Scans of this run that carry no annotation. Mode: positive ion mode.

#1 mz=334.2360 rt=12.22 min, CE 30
77.0564 1
317.2120 2
334.2364 100

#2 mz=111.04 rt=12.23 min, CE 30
87.0050 100
88.0050 4
96.0105 25
97.0104 13

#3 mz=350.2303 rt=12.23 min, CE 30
57.0808 5
60.9412 4
118.1018 5
350.2315 100

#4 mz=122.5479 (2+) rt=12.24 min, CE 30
56.9659 35
58.5054 5
67.5107 14
70.0134 6
76.5161 14
79.0187 59
88.0241 100
90.5266 5
97.0293 13
99.5317 7

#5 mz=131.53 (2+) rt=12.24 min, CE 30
76.5161 41
85.5213 33
87.0049 98
88.0050 63
88.0241 71
97.0103 100
97.0293 46
98.0080 30
98.5129 25
99.5129 41

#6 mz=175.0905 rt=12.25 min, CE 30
84.9604 28
88.0225 53
118.0870 100
130.0327 74
130.0654 76

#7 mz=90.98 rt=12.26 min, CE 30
61.3434 98
75.9064 100
77.5857 98

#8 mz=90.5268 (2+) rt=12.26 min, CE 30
62.4621 89
75.8818 95
93.7957 92
102.8425 97
114.0434 100
175.9769 96

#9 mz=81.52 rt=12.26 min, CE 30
54.0348 100
54.9325 38

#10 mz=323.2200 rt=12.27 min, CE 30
113.0075 22
145.9261 23
323.2199 100

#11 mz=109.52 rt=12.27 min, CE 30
87.0048 100
96.0101 27

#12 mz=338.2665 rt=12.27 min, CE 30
92.1002 1
338.2665 100

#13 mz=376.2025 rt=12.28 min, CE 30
50.0735 4
233.2612 5
376.2027 100

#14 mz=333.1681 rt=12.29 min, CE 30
95.0859 3
135.1169 3
162.9489 2
277.1035 3
333.1670 100

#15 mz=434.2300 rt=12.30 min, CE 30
77.0427 68
79.0220 23
86.0970 27
91.0582 100
93.0375 94
337.2061 39

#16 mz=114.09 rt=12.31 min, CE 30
71.0300 100
80.0352 52
114.0921 29

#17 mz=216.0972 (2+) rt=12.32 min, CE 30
57.0708 59
80.9487 100
90.9772 22
151.9391 15
157.0267 26
177.0684 13
238.8440 12
311.0801 20
318.7953 12
329.0889 11

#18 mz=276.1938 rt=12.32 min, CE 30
177.0188 8
192.8680 8
235.1703 100
276.1949 64

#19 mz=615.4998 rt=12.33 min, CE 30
81.0706 100
88.0689 92
90.9006 75
153.0826 79

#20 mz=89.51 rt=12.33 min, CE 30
55.0552 17
71.0694 23
72.0452 49
72.0817 100

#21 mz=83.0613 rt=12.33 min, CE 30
62.7024 49
66.1456 45
69.6324 53
71.5320 49
83.0610 100

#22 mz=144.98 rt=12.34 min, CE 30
62.9300 20
81.0152 12
89.0219 4
90.0204 19
99.0447 4
121.9668 100
122.0198 44
144.9830 6

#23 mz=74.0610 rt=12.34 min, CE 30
56.0505 39
57.0345 19
58.0297 3
58.4229 2
74.0609 100

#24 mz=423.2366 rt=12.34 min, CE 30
53.9000 12
92.0676 12
93.0375 27
195.0997 14
200.0903 11
235.2403 14
251.1255 12
274.0374 11
355.1504 12
423.2326 100

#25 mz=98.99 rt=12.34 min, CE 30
57.0456 100

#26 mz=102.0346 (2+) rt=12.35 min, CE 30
56.9658 13
59.0614 23
60.0453 100
61.0405 6
61.0488 5
67.5108 5
76.5161 4
79.0186 4
88.0239 6

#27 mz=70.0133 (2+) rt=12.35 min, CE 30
50.6279 92
106.2199 100
107.9417 90

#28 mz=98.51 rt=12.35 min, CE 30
57.0457 100

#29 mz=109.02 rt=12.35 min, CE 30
86.0071 8
87.0049 100
96.0102 23

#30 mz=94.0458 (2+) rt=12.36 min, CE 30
59.5220 10
68.5274 11
71.0300 100
71.5306 12
72.0289 7
80.0352 67
80.5358 9
81.0339 6
82.5381 22

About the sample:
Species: Zea mays
Instrument: Thermo Q Exactive Orbitrap
Run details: treatment: control temperature (normal day / normal night); time: 16 days after pollination; material: Maize kernel; method: positive mode; chromatography: Reversed phase; ACE Excel 2 C18-PFP (100 x 2.1mm, 2um)
Data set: 2014 Biotron Experiment Metabolites
